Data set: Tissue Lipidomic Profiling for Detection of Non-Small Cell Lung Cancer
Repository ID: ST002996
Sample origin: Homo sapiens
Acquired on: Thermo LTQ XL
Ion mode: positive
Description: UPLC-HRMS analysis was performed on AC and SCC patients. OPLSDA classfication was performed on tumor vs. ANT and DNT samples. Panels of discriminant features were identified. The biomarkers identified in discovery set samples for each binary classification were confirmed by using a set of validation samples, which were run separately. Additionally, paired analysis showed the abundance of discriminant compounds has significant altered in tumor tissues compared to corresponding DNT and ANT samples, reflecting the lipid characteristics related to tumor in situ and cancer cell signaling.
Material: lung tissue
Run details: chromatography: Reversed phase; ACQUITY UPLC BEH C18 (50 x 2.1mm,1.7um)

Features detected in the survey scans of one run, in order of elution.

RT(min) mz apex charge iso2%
9.96 122.0714 8.1e5 - -
9.96 356.3520 7.5e5 - -
9.96 295.2266 4.6e5 - -
9.96 723.6593 4.3e5 - -
9.98 313.2734 2.1e6 - -
9.98 422.3027 8.4e5 - -
9.98 708.5117 4.7e5 - -
10.00 406.3290 4.9e6 1 -
10.00 641.5108 4.4e6 1 -
10.00 824.6506 3.9e6 - -
10.00 804.5734 3.3e6 - -
10.00 601.5183 2.5e6 1 -
10.00 874.6675 9.5e5 - -
10.00 1132.7709 7.2e5 - -
10.00 628.3739 7.0e5 - -
10.00 587.5401 6.5e5 - -
10.02 102.0917 4.4e6 - -
10.02 807.6338 3.2e6 1 -
10.02 733.5919 2.1e6 - -
10.02 274.2737 2.0e6 1 -
10.02 337.2736 1.2e6 - -
10.02 146.9802 5.2e5 - -
10.02 136.0869 4.9e5 - -
10.03 657.4852 1.5e6 1 -
10.03 778.6278 1.5e6 1 -
10.03 810.6342 8.4e5 - -
10.03 116.1436 7.2e5 - -
10.03 290.2686 6.3e5 - -
10.03 125.0711 3.8e5 - -
10.05 825.6540 2.6e6 - -
10.05 762.5276 1.9e6 - -
10.05 763.1866 6.5e5 - -
10.05 195.1227 6.4e5 - -
10.05 781.5555 5.2e5 - -
10.05 685.4354 4.2e5 - -
10.07 756.5808 3.0e6 - -
10.07 805.5785 1.5e6 - -
10.07 706.5640 9.3e5 - -
10.07 104.1154 5.4e5 - -
10.09 800.5564 2.9e6 1 26
10.09 298.2739 8.6e5 - -
10.09 190.8982 7.2e5 - -
10.09 254.2476 3.9e5 - -
10.11 820.6531 2.2e6 1 -
10.11 190.6472 1.5e6 - -
10.11 624.6035 8.4e5 - -
10.11 838.5594 7.6e5 - -
10.11 604.5061 6.0e5 - -
10.11 1126.6986 5.5e5 - -
10.13 588.5318 4.4e6 1 13
10.13 763.5304 1.2e6 - -
10.13 817.6772 1.1e6 - -
10.13 868.6042 8.4e5 1 -
10.13 762.0279 7.6e5 - -
10.13 415.2113 7.4e5 - -
10.17 762.6564 4.3e6 - -
10.17 189.9065 6.5e5 - -
10.17 763.1606 6.3e5 - -
10.17 767.5414 5.6e5 - -
10.19 304.2996 4.8e5 - -
10.21 214.1801 1.0e6 - -
10.21 360.1496 5.9e5 - -
10.21 530.5290 5.6e5 - -
10.24 864.6462 2.9e6 - -
10.24 550.5467 2.1e6 - -
10.24 775.5683 7.2e5 - -
10.24 186.1488 7.2e5 - -
10.24 269.2108 6.5e5 - -
10.26 159.0416 2.1e6 - -
10.26 226.1201 8.2e5 - -
10.26 264.2681 7.0e5 - -
10.28 788.5398 4.6e6 - -
10.30 792.6261 5.5e6 - -
10.34 185.0572 1.9e6 - -
10.34 788.7352 1.9e6 - -
10.34 197.4019 1.4e6 - -
10.34 789.2096 1.4e6 2 -
10.36 202.9141 1.1e6 - -
10.36 793.6300 9.0e5 - -
10.38 124.9999 3.3e6 - -
10.38 197.1512 2.9e6 - -
10.38 788.0238 1.5e6 - -
10.38 279.1589 7.3e5 - -
10.40 846.6697 4.0e6 1 -
10.40 789.6798 3.4e6 1 -
10.40 203.1650 5.3e5 - -
10.42 789.2316 1.4e6 - -
10.44 734.6042 5.4e6 1 18
10.44 971.7210 1.3e6 - -
10.44 829.6781 9.6e5 - -
10.44 799.5955 9.1e5 - -
10.44 775.5683 8.9e5 - -
10.44 655.5653 5.8e5 - -
10.44 766.5390 5.6e5 - -
10.44 197.6526 3.9e5 - -
10.46 817.5778 9.2e5 - -
10.46 594.5732 8.5e5 - -
10.48 815.5663 6.6e5 - -
10.50 600.5711 2.7e6 1 -
10.50 704.5803 1.3e6 - -
10.50 745.6224 1.0e6 - -
10.52 970.7180 2.6e6 - -
10.52 186.1487 8.0e5 - -
10.52 596.5980 6.9e5 - -
10.54 102.0917 4.7e6 - -
10.54 574.5551 3.6e6 1 12
10.54 731.5762 1.7e6 - -
10.54 821.6556 5.1e5 - -
10.56 826.5707 4.0e6 - -
10.56 890.6617 8.4e5 - -
10.56 425.3114 5.7e5 - -
10.56 749.6169 5.5e5 - -
10.56 622.6132 5.4e5 - -
10.57 618.5814 4.9e6 1 -
10.57 828.5760 9.5e5 - -
10.57 788.0011 8.9e5 - -
10.57 810.6337 8.6e5 - -
10.59 338.3305 5.6e5 - -
10.59 706.5376 4.7e5 - -
10.59 615.5509 4.5e5 - -
10.59 125.9863 3.6e5 - -
10.61 789.2370 6.3e5 - -
10.61 304.2998 5.2e5 - -
10.61 740.5561 4.3e5 - -
10.63 191.0701 5.0e5 - -
10.63 184.0693 4.6e5 - -
10.63 716.5247 4.4e5 - -
10.63 815.5671 4.4e5 - -
10.65 620.5891 6.2e5 - -
10.65 800.6449 5.9e5 - -
10.67 757.5875 5.2e5 - -
10.67 155.1065 4.0e5 - -
10.69 645.6003 2.7e6 - -
10.69 835.6020 6.0e5 - -
10.71 836.6144 3.1e6 - -
10.71 838.6870 2.2e6 - -
10.71 614.5482 1.3e6 - -
10.71 648.5558 8.3e5 - -
10.71 1153.7166 7.4e5 - -
10.71 766.5375 6.6e5 - -
10.71 622.6117 5.7e5 - -
10.71 650.6179 3.7e5 - -
10.73 626.5867 2.7e6 - -
10.73 827.5750 1.9e6 - -
10.73 116.0708 5.4e5 - -
10.73 706.5932 4.9e5 - -
10.75 840.6462 5.2e6 1 -
10.75 102.0917 4.9e6 1 -
10.75 103.1121 4.5e6 - -
10.75 778.6541 1.2e6 - -
10.75 801.5593 7.2e5 - -
10.75 619.5282 5.0e5 - -
10.77 589.5353 1.2e6 - -
10.77 830.6816 9.5e5 - -
10.77 820.6190 7.2e5 1 -
10.77 851.6703 6.4e5 - -
10.77 775.5438 4.7e5 - -
10.77 628.5983 4.2e5 - -
10.79 834.6527 5.3e6 1 -
10.79 837.6832 3.6e6 - -
10.79 640.5635 1.2e6 - -
10.79 818.6409 5.4e5 - -
10.81 807.6333 3.3e6 1 -
10.81 849.6233 1.2e6 1 -
10.81 793.5652 9.5e5 - -
10.81 638.5651 5.2e5 - -
10.81 772.5249 5.2e5 - -
10.81 740.5545 4.3e5 - -
10.81 628.5385 3.9e5 - -
10.83 627.5896 1.3e6 - -
10.83 624.6022 4.6e5 - -
10.83 138.0547 3.5e5 - -
10.85 1152.7139 1.2e6 - -
10.85 788.0260 4.8e5 - -
10.85 502.2926 4.5e5 - -
10.85 818.6023 4.4e5 - -
10.85 329.3242 3.7e5 - -
10.87 848.6913 9.0e5 - -
10.87 862.6258 4.6e5 - -
10.87 1126.7003 4.3e5 - -
10.87 101.0965 4.1e5 - -
10.87 682.5529 3.7e5 - -
10.89 690.5418 6.3e5 - -
10.89 579.5338 5.2e5 - -
10.91 720.5529 4.5e6 1 14
10.91 775.6368 6.2e5 - -
10.91 166.0973 3.6e5 - -
10.93 847.6888 1.7e6 - -
10.93 641.5666 5.4e5 - -
10.93 134.0712 5.0e5 - -
10.93 788.0123 4.3e5 - -
10.94 723.5098 5.7e5 - -
10.94 205.0858 5.0e5 - -
10.94 649.5165 4.1e5 - -
10.94 104.1154 4.0e5 - -
10.94 270.2425 3.8e5 - -
10.96 298.2740 7.4e5 - -
10.96 753.6414 4.4e5 - -
10.98 170.1174 5.2e5 - -
10.98 783.6533 4.5e5 - -
10.98 833.5864 4.4e5 - -
10.98 109.1015 3.7e5 - -
10.98 766.6101 3.7e5 - -
10.98 635.5433 3.7e5 - -
10.98 717.5914 3.6e5 - -
11.00 756.5502 2.2e6 - -
11.00 774.6325 1.1e6 - -
11.00 839.6884 7.2e5 - -
11.00 615.5512 5.7e5 - -
11.00 829.6415 5.1e5 - -
11.00 815.5648 3.8e5 - -
11.02 785.5300 5.4e5 - -
11.02 682.5524 4.4e5 - -
11.04 587.5482 1.1e6 - -
11.04 758.6395 6.2e5 - -
11.04 576.5702 5.1e5 - -
11.04 695.4991 5.0e5 - -
11.04 904.5883 4.1e5 - -
11.04 267.1952 3.6e5 - -
11.04 782.5969 3.5e5 - -
11.06 623.6194 9.7e5 1 -
11.06 875.6707 8.3e5 - -
11.06 676.5270 6.7e5 - -
11.06 642.5143 5.4e5 - -
11.08 644.5971 5.7e6 - -
11.08 773.5872 3.7e6 - -
11.08 702.6499 7.6e5 - -
11.08 209.0808 6.6e5 - -
11.08 575.5032 5.7e5 - -
11.08 186.6395 5.0e5 - -
11.08 209.1534 3.7e5 - -
11.10 756.6340 3.5e6 - -
11.10 778.6179 2.1e6 - -
11.10 838.5579 4.5e5 - -
11.12 874.6671 1.2e6 - -
11.12 293.2108 5.3e5 - -
11.12 739.5448 5.2e5 - -
11.12 518.4933 4.6e5 - -
11.12 824.5553 4.1e5 - -
11.12 319.2842 3.9e5 - -
11.14 749.5788 5.0e6 - -
11.14 271.2265 5.9e5 - -
11.14 780.5506 5.7e5 - -
11.14 721.6439 5.1e5 - -
11.14 862.6274 4.9e5 - -
11.14 251.2003 4.1e5 - -
11.16 666.5792 3.0e6 1 16
11.16 757.6393 1.4e6 - -
11.16 779.6199 1.1e6 - -
11.16 832.5810 9.9e5 - -
11.16 631.4692 4.7e5 - -
11.16 757.5887 3.8e5 - -
11.18 822.5987 1.3e6 1 -
11.18 641.5111 1.0e6 - -
11.18 784.5253 8.9e5 - -
11.18 789.6787 8.7e5 - -
11.18 561.5045 7.4e5 - -
11.18 826.6558 6.9e5 - -
11.18 629.3776 5.5e5 - -
11.20 598.5766 1.3e6 - -
11.20 750.5833 7.8e5 - -
11.20 616.4989 4.6e5 - -
11.20 541.5384 3.7e5 - -
11.22 686.5716 3.6e6 1 -
11.22 707.4992 6.7e5 - -
11.22 686.4386 4.6e5 - -
11.22 651.5666 4.3e5 - -
11.24 691.5266 1.5e6 1 -
11.24 297.2421 6.3e5 - -
11.24 562.5556 5.4e5 - -
11.26 568.5662 5.1e6 1 -
11.26 831.6508 1.1e6 - -
11.26 628.3743 9.5e5 - -
11.26 601.5190 6.4e5 - -
11.26 866.5875 4.9e5 - -
11.26 191.0702 4.4e5 - -
11.26 624.5562 4.3e5 - -
11.26 603.5342 4.1e5 - -
11.26 361.2735 4.1e5 - -
11.26 444.4238 3.6e5 - -
11.28 808.6669 3.2e6 1 11
11.28 663.5743 1.7e6 - -
11.28 590.5482 1.3e6 1 -
11.28 279.1589 1.1e6 - -
11.28 618.5449 7.4e5 - -
11.28 321.3151 6.9e5 - -
11.28 599.5801 5.9e5 - -
11.28 798.5394 4.9e5 - -
11.28 716.5241 4.4e5 - -
11.28 294.2427 3.7e5 - -
11.30 615.4956 1.1e6 - -
11.30 722.5289 6.3e5 - -
11.30 805.6362 5.6e5 - -
11.30 304.2999 5.0e5 - -
11.30 833.5854 4.9e5 - -
11.30 401.3412 3.9e5 - -
11.30 596.5970 3.8e5 - -
11.30 128.0707 3.8e5 - -
11.30 740.5549 3.7e5 - -
11.31 830.6466 2.0e6 - -
11.31 623.5008 6.6e5 - -
11.31 659.5968 4.8e5 - -
11.31 775.5430 4.4e5 - -
11.31 815.5613 3.6e5 - -
11.33 662.5712 3.1e6 - -
11.33 900.6830 1.2e6 - -
11.33 782.6508 9.5e5 - -
11.33 628.5996 5.9e5 - -
11.35 570.5727 4.7e5 - -
11.35 596.5725 3.6e5 - -
11.37 783.6325 1.2e6 1 -
11.37 591.5819 5.6e5 - -
11.37 114.0664 4.3e5 - -
11.37 810.6749 3.9e5 - -
11.37 629.5115 3.8e5 - -
11.39 683.5002 6.1e5 - -
11.39 101.0965 3.6e5 - -
11.41 722.5076 8.7e5 - -
11.41 633.5805 7.5e5 - -
11.41 686.4384 4.9e5 - -
11.41 175.1481 4.1e5 - -
11.41 388.2539 3.9e5 - -
11.41 193.1587 3.7e5 - -
11.43 821.6501 3.8e6 1 -
11.43 774.5391 7.5e5 - -
11.43 901.6856 7.0e5 - -
11.43 649.5159 5.0e5 - -
11.43 162.0760 4.9e5 - -
11.45 848.6513 2.0e6 1 -
11.45 750.5866 4.2e5 - -
11.47 815.6897 3.9e6 - -
11.49 644.5613 8.0e5 - -
11.49 723.5325 3.8e5 - -
11.51 175.1189 4.2e5 - -
11.53 799.6034 7.5e5 - -
11.53 239.1488 4.5e5 - -
11.55 816.6933 8.6e5 - -
11.55 136.0869 7.7e5 - -
11.55 868.6046 5.2e5 - -
11.55 772.5247 4.9e5 - -
11.57 853.6764 2.5e6 1 -
11.57 172.2058 1.1e6 - -
11.57 803.5740 6.4e5 - -
11.57 469.4367 4.5e5 - -
11.57 842.5864 4.1e5 - -
11.59 804.5882 1.9e6 1 -
11.59 870.6202 1.5e6 1 -
11.59 800.6112 5.0e5 - -
11.59 892.6774 4.5e5 - -
11.59 199.1804 3.7e5 - -
11.61 777.6185 3.1e6 - -
11.61 835.6646 2.2e6 1 -
11.61 757.5539 1.1e6 - -
11.61 670.6126 9.3e5 - -
11.63 453.3248 1.9e6 - -
11.63 822.6384 1.7e6 - -
11.63 116.0708 3.8e5 - -
11.65 620.5972 1.2e6 1 -
11.65 783.6007 8.1e5 - -
11.65 215.1641 6.5e5 - -
11.65 1134.7857 6.3e5 1 -
11.65 339.3731 4.3e5 - -
11.65 652.6019 3.9e5 - -
11.67 795.6370 2.2e6 - -
11.67 580.5659 2.1e6 1 -
11.67 562.5553 1.4e6 1 -
11.67 602.5478 1.4e6 1 -
11.67 802.5745 1.0e6 - -
11.67 642.5791 4.5e5 - -
11.67 251.1852 3.7e5 - -
11.69 103.1122 4.7e6 - -
11.69 807.6842 6.7e5 - -
11.69 855.6819 3.9e5 - -
11.69 709.6443 3.6e5 - -
11.70 692.5947 6.7e5 - -
11.70 624.6029 5.0e5 - -
11.72 291.2163 7.6e5 - -
11.72 847.6667 7.1e5 - -
11.72 714.6023 4.5e5 - -
11.72 109.1015 3.6e5 - -
11.74 805.6783 4.6e6 1 -
11.74 671.6163 4.8e5 - -
11.76 721.5066 1.9e6 - -
11.76 827.5750 5.7e5 - -
11.76 155.1065 4.9e5 - -
11.76 329.3244 4.6e5 - -
11.76 191.0701 4.2e5 - -
11.76 175.1189 3.9e5 - -
11.78 824.6127 7.6e5 - -
11.78 827.6581 4.7e5 - -
11.78 251.2004 4.5e5 - -
11.78 270.2426 4.1e5 - -
11.78 123.0847 3.6e5 - -
11.80 874.6672 1.2e6 - -
11.80 294.2427 4.4e5 - -
11.84 236.1491 1.0e6 - -
11.84 1108.7695 4.0e5 - -
11.84 251.1853 3.8e5 - -
11.86 664.6224 1.1e6 1 -
11.86 193.1587 4.1e5 - -
